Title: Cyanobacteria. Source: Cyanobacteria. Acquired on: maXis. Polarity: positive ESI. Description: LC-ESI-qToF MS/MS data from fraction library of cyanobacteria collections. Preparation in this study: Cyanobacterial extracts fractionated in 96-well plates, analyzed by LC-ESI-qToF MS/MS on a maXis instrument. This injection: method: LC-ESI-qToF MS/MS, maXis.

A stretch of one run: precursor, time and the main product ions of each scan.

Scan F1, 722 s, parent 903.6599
159.000	17
160.012	10
216.976	9
218.979	8
227.006	100
241.235	15
242.173	9
243.181	12
244.000	9
245.158	9
245.205	9
283.333	10
295.013	9
321.394	11
363.017	20
378.999	9
390.325	9
405.007	8
431.018	36
540.430	10
567.031	12
591.401	10
597.845	8
635.032	19
637.037	9
685.605	11
703.029	11
769.965	8
771.040	32
809.738	9
826.737	10
830.990	9
853.571	8
853.740	9
885.757	38
886.766	16

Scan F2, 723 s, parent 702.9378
91.017	6
131.160	7
159.041	41
176.039	7
205.011	6
226.283	6
227.061	100
228.075	7
292.155	6
295.082	10
300.063	7
363.101	29
364.101	7
365.117	8
383.323	6
431.123	89
432.129	6
433.126	7
455.550	6
495.504	20
495.588	6
499.142	31
500.143	8
549.560	6
551.593	21
567.166	19
574.666	6
607.681	14
635.181	11
659.656	7
663.778	24
670.284	7
685.773	8
699.320	9
699.831	14
700.928	9

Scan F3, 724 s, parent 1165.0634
159.038	16
225.931	8
227.060	22
228.069	7
243.039	8
363.106	16
418.171	7
423.098	7
431.126	18
489.114	6
499.148	8
500.159	7
502.743	13
505.652	9
551.012	6
577.608	7
593.110	8
633.443	6
635.168	7
657.516	7
685.767	100
686.773	35
687.770	38
688.189	8
688.777	9
690.012	7
703.214	7
704.802	8
707.198	8
820.530	7
833.780	8
839.231	8
852.134	9
859.637	7
962.216	7
1010.263	7

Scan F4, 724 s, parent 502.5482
130.050	7
159.015	7
159.039	8
184.978	6
227.060	100
228.065	12
229.060	6
244.052	7
295.080	13
296.241	8
297.101	8
344.212	6
363.103	23
365.101	9
365.196	6
367.421	9
385.886	9
389.045	8
394.029	7
431.122	13
431.502	7
433.126	7
436.357	6
436.448	7
437.403	7
443.998	6
496.809	7
498.685	7
500.541	17
500.766	25

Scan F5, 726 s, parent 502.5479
159.041	34
212.124	47
227.059	29
227.084	38
228.062	50
229.063	29
253.004	35
266.100	29
321.008	41
365.440	29
367.223	28
389.030	39
437.451	21
438.384	29
441.469	30
461.243	50
500.752	100
502.541	38

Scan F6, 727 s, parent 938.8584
159.039	11
227.061	100
228.070	9
273.330	10
274.279	11
275.140	12
277.311	28
278.308	12
295.080	17
321.011	9
323.219	9
334.118	11
363.104	28
422.463	10
431.119	17
432.137	9
458.085	12
467.753	10
469.766	10
489.475	10
494.459	10
499.150	10
503.485	10
551.273	10
559.735	10
567.155	20
631.576	10
633.824	9
635.175	17
636.156	10
662.931	12
681.824	9
699.631	10
736.212	10
907.252	9
907.762	10

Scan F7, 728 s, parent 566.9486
91.017	4
157.061	4
159.041	37
207.197	4
225.100	4
227.062	100
228.064	6
280.231	4
295.083	46
295.167	4
295.194	5
296.098	3
363.101	100
364.107	7
365.106	7
383.167	4
424.143	4
431.122	54
431.276	4
432.126	9
466.760	6
481.517	5
487.228	4
499.151	4
502.749	5
503.783	4
520.837	4
522.814	5
523.820	6
551.569	4
563.646	4
563.774	6
564.294	4
564.589	5
564.697	5
564.868	7

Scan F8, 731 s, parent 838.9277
133.983	6
144.152	6
158.924	5
159.000	10
176.816	9
201.001	6
227.007	100
228.008	14
243.999	6
253.263	6
291.230	6
292.055	7
293.277	6
295.008	10
300.353	6
311.374	7
337.009	5
363.015	13
364.045	7
431.015	32
438.404	6
463.957	6
499.022	13
499.081	6
500.055	5
567.025	41
568.027	9
635.042	11
700.760	6
702.110	6
703.033	16
771.043	7
771.568	6
772.045	10
774.257	6
790.862	6

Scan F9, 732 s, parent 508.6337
227.009	88
294.894	81
306.966	54
311.367	66
327.945	66
328.349	56
345.882	76
364.007	59
367.028	59
371.257	99
409.880	65
412.293	69
439.262	37
440.252	51
441.058	59
445.071	76
465.497	54
470.439	54
482.506	59
488.737	51
489.767	73
505.672	38
506.412	84
506.663	100

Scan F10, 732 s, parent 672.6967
135.105	9
159.003	16
201.002	9
226.983	10
228.005	9
235.185	10
243.996	9
252.937	8
261.248	10
268.147	10
294.303	9
318.330	9
334.213	13
351.124	10
363.010	19
405.012	10
424.454	8
430.519	11
431.020	16
432.015	9
473.013	10
499.064	9
537.284	9
559.704	15
617.294	11
627.969	11
629.527	100
629.616	9
630.530	41
640.589	9
641.128	9
648.526	9
669.626	45
670.133	33
670.632	24
670.765	26

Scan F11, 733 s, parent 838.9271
159.002	11
174.125	5
227.007	100
261.973	4
269.028	6
295.008	8
363.013	47
364.018	7
365.019	4
367.170	4
431.024	33
432.025	4
438.288	5
448.010	5
468.655	6
498.025	5
499.027	8
500.019	5
549.415	4
567.032	11
568.046	8
609.316	4
635.030	8
666.821	4
672.956	5
703.034	28
703.128	5
704.044	8
705.041	4
771.045	5
772.830	5
776.108	4
797.132	5
832.485	5
835.904	5
836.209	5

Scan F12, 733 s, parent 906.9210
159.002	18
163.887	7
227.007	100
242.982	8
283.334	10
295.014	7
321.327	7
363.016	37
369.909	8
424.160	7
430.516	7
431.021	36
460.343	7
462.349	7
463.332	9
470.448	7
492.370	13
497.696	7
499.023	27
501.036	7
505.352	10
567.024	17
592.400	9
609.016	7
635.031	58
635.974	11
636.039	7
703.036	28
771.039	18
835.841	7
862.989	8
872.794	7
886.777	7
894.095	8
903.781	22
904.792	14

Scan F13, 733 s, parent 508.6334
128.982	43
139.143	43
159.003	40
227.008	100
235.179	39
253.938	46
270.313	38
275.216	49
289.876	46
305.024	49
339.865	48
359.436	45
371.255	74
384.236	45
426.458	40
431.026	55
439.255	35
441.054	37
441.246	36
442.271	41
470.470	39
495.740	48
499.042	56
505.473	37
506.597	51
506.654	47

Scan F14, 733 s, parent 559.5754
148.968	87
159.003	50
181.097	72
216.975	55
217.164	57
218.974	62
227.007	100
229.010	51
268.304	43
274.711	46
320.931	63
329.187	57
352.147	49
352.982	80
355.174	63
363.018	67
425.228	45
483.547	60
487.731	49
516.652	46
519.478	45
522.703	51
524.498	43
541.514	43
555.997	43
556.035	49
556.485	56
557.503	49
557.624	34
557.693	39

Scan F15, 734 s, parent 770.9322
51.041	6
90.975	5
108.045	7
108.076	5
158.965	55
200.947	5
209.158	5
226.951	100
227.953	10
230.989	6
266.850	7
271.171	6
294.947	6
304.874	5
362.925	22
372.177	7
408.880	6
430.841	5
430.919	22
431.920	7
463.315	6
474.398	6
498.902	39
536.547	6
566.890	21
567.013	6
634.878	28
635.882	12
663.730	6
694.482	5
702.843	10
732.845	7
766.643	6
767.470	6
767.665	10
767.713	9

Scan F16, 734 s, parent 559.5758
146.119	34
158.979	30
190.900	57
216.916	31
218.915	34
223.101	35
226.951	100
259.879	31
269.257	31
273.163	30
286.907	31
312.881	51
330.843	33
352.900	39
362.930	32
379.917	31
447.920	40
455.383	31
457.474	31
492.308	28
521.385	39
526.310	34
542.087	47
551.444	39
556.473	36
557.093	30
557.363	24
557.452	33
557.566	27
557.925	30

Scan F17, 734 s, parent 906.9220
158.965	10
226.952	100
227.965	8
269.228	6
294.939	14
362.927	29
430.915	12
461.223	8
493.271	5
494.262	6
498.892	13
510.274	5
519.241	6
557.351	5
566.886	12
582.218	5
593.252	7
631.239	6
631.286	5
632.914	7
634.881	22
636.877	6
702.867	10
704.888	8
716.242	6
756.512	5
770.858	18
771.859	5
838.836	6
847.415	6
887.561	10
902.580	6
903.023	6
903.571	26
904.571	16
904.641	6

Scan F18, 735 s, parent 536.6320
128.953	23
158.964	39
175.955	20
185.127	23
226.953	100
230.931	21
254.283	25
257.798	21
270.313	22
282.281	45
282.317	47
284.298	62
286.314	23
319.814	26
340.355	22
350.805	21
354.365	22
354.811	27
362.941	35
371.172	24
404.923	25
441.316	26
465.519	21
466.223	20
471.799	21
476.231	20
491.748	23
492.560	22
497.375	26
526.401	23
533.339	30
534.333	25
534.475	22
534.555	54
534.595	21
534.816	25

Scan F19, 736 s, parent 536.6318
132.992	32
136.117	64
158.961	40
226.950	50
240.269	38
242.247	39
268.294	37
271.323	39
282.276	72
282.325	36
283.276	34
284.294	100
285.290	31
293.171	40
294.709	32
299.308	31
371.239	33
389.173	32
419.312	35
424.449	34
437.090	36
452.511	33
460.460	37
471.808	64
472.281	32
481.250	38
492.549	54
493.562	33
494.525	52
496.318	32
521.075	32
533.240	33
533.365	36
533.475	34
534.109	31
534.554	61

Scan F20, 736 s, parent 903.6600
158.966	26
226.951	100
244.140	6
294.937	13
321.819	6
362.923	29
363.945	7
430.914	21
466.539	9
468.393	7
498.821	6
498.900	9
499.897	6
521.254	8
531.239	13
559.231	8
563.275	11
566.882	8
575.252	8
577.276	6
580.292	7
590.258	8
591.255	12
593.260	7
606.284	9
623.294	7
624.286	15
634.880	11
702.864	12
703.521	6
770.856	16
838.839	7
871.565	8
885.550	15
901.582	29
902.139	8

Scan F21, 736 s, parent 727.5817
90.979	2
158.960	4
216.920	2
225.128	2
226.949	5
230.936	2
252.881	2
263.124	3
294.935	3
354.907	2
366.150	4
372.317	2
377.255	2
388.858	4
390.686	2
401.939	2
430.908	2
457.259	2
474.454	2
498.906	2
528.093	2
556.860	2
557.508	2
634.865	2
659.392	2
660.798	2
681.390	2
685.435	100
686.025	2
686.265	2
686.437	41
687.440	14
688.446	3
698.963	2
723.676	2
727.583	3

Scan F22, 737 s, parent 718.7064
161.155	21
174.032	28
184.203	21
214.153	21
226.948	100
243.167	21
243.936	38
244.176	23
272.192	22
290.204	18
310.901	19
313.193	18
345.205	17
362.230	22
362.938	25
392.280	17
442.919	18
445.330	19
446.888	32
447.910	36
467.535	19
487.386	17
498.918	17
503.296	17
515.904	24
593.367	18
608.904	17
652.506	17
671.463	17
686.780	21
688.444	17
690.361	17
703.477	19
715.252	17
716.795	27

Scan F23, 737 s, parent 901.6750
216.937	12
226.950	100
227.126	14
227.955	12
354.056	10
357.143	10
357.207	10
362.925	22
386.234	10
430.906	24
466.533	24
519.238	14
520.246	13
532.238	22
559.233	14
563.256	25
590.245	17
591.255	32
592.266	10
623.269	17
623.306	20
624.294	14
625.279	10
634.871	24
635.287	11
646.376	10
672.608	11
685.439	11
686.581	12
702.861	17
702.965	13
770.854	14
838.834	17
841.643	11
886.583	13
897.580	15

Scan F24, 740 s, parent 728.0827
158.971	2
199.244	2
218.923	2
226.952	4
227.953	3
284.975	2
285.109	2
292.024	2
294.932	2
320.985	2
388.844	2
420.884	2
422.967	2
447.909	2
449.249	2
592.810	2
613.624	2
634.860	2
648.935	2
657.375	2
658.371	2
684.781	2
684.976	2
685.435	100
685.534	3
685.751	2
686.156	2
686.438	50
687.449	18
688.442	3
689.445	2
698.482	2
698.659	2
703.440	2
723.778	2
726.039	2

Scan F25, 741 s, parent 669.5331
96.991	13
158.959	24
162.936	11
180.151	10
200.958	10
221.084	10
226.951	100
263.237	10
283.974	11
305.130	12
341.177	12
359.219	11
362.927	54
363.987	15
378.257	10
427.196	10
430.915	24
432.377	10
498.903	10
504.285	10
513.897	11
531.872	11
533.236	10
566.888	16
567.886	12
599.448	10
621.421	9
637.390	15
666.397	10
666.483	10
666.718	11
667.130	10

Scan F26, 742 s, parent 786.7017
122.098	19
123.089	8
124.087	10
226.950	20
227.960	8
242.929	7
243.938	7
291.124	8
311.927	10
328.200	8
362.270	9
362.926	17
371.162	9
373.881	7
445.873	7
466.543	7
515.887	21
583.868	14
601.163	7
651.874	11
685.450	10
686.434	11
701.562	7
712.484	9
715.600	8
717.608	7
718.632	100
719.633	41
720.645	11
720.718	7
721.635	8
722.611	8
740.608	11
756.544	8
757.028	7
783.657	9

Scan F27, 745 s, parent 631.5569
90.973	10
158.930	10
158.963	82
213.903	9
214.136	9
216.923	10
226.951	83
228.954	9
242.923	10
290.110	11
294.940	17
310.306	11
314.283	9
324.205	9
354.907	10
362.927	100
375.191	9
376.151	9
430.915	32
430.980	9
431.924	13
466.545	9
492.346	10
494.893	9
498.899	27
498.982	9
499.903	10
507.440	10
541.932	12
599.360	13
614.630	10
628.425	12
628.929	9
629.478	10
629.610	9
629.667	9

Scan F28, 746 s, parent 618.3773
94.068	11
158.963	19
191.138	9
241.044	9
271.076	13
275.159	9
277.013	12
288.276	9
299.027	12
300.021	8
315.056	100
315.193	9
316.050	10
317.055	45
318.055	13
332.214	10
333.068	63
334.073	21
335.064	66
343.072	10
381.207	12
519.397	9
521.224	86
522.224	40
523.220	56
524.226	37
562.248	21
577.285	74
578.291	38
579.283	62
580.286	22
581.275	9
582.389	15
583.393	10
615.576	10
616.584	27

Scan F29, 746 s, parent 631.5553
158.016	8
158.962	48
158.991	9
202.784	8
226.952	99
227.962	8
249.173	8
266.963	8
275.157	13
276.166	9
294.936	11
320.871	10
321.247	7
357.146	8
360.964	9
362.925	100
363.922	11
371.162	8
429.012	11
430.914	50
448.495	9
466.539	10
469.699	9
475.325	9
481.340	9
494.556	8
498.906	6
498.986	9
531.524	10
557.467	8
566.889	10
586.446	11
628.556	9
629.377	8
629.525	9
629.616	13

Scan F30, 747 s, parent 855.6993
113.021	10
140.075	8
146.118	8
149.140	8
158.958	8
172.119	8
193.121	8
226.949	57
242.939	10
243.941	9
294.963	9
298.957	9
317.894	9
323.181	10
360.204	9
362.925	8
379.903	10
457.434	10
466.530	8
490.829	9
494.560	8
498.908	13
515.888	8
582.855	9
583.866	10
657.499	8
685.484	10
718.630	100
719.631	60
719.850	11
720.645	20
852.481	10
852.609	14
853.544	20
853.615	13
853.667	14

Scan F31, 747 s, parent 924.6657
133.077	4
158.964	13
226.951	34
278.217	4
284.914	5
312.930	4
314.251	4
362.928	8
405.410	4
430.911	6
431.916	5
515.279	5
537.228	100
538.229	33
539.229	18
554.226	4
566.885	4
569.254	6
581.223	5
582.875	5
613.242	50
614.252	21
615.249	12
645.268	75
646.269	23
647.278	11
650.853	5
651.871	5
672.619	6
718.620	5
876.656	5
882.982	4
921.539	6
922.015	9
922.588	4
923.006	4

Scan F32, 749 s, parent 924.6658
158.962	6
195.006	3
226.951	32
228.965	3
283.315	3
362.929	5
430.911	4
434.308	3
509.244	4
512.396	3
515.762	3
524.839	4
537.002	3
537.228	100
538.231	36
539.231	11
554.228	3
566.889	3
581.211	14
582.229	4
607.170	4
613.243	28
614.244	20
615.250	10
645.268	57
646.270	21
647.273	8
648.270	5
651.904	6
663.267	5
663.400	3
718.632	11
760.862	4
787.635	4
922.003	4
923.014	4
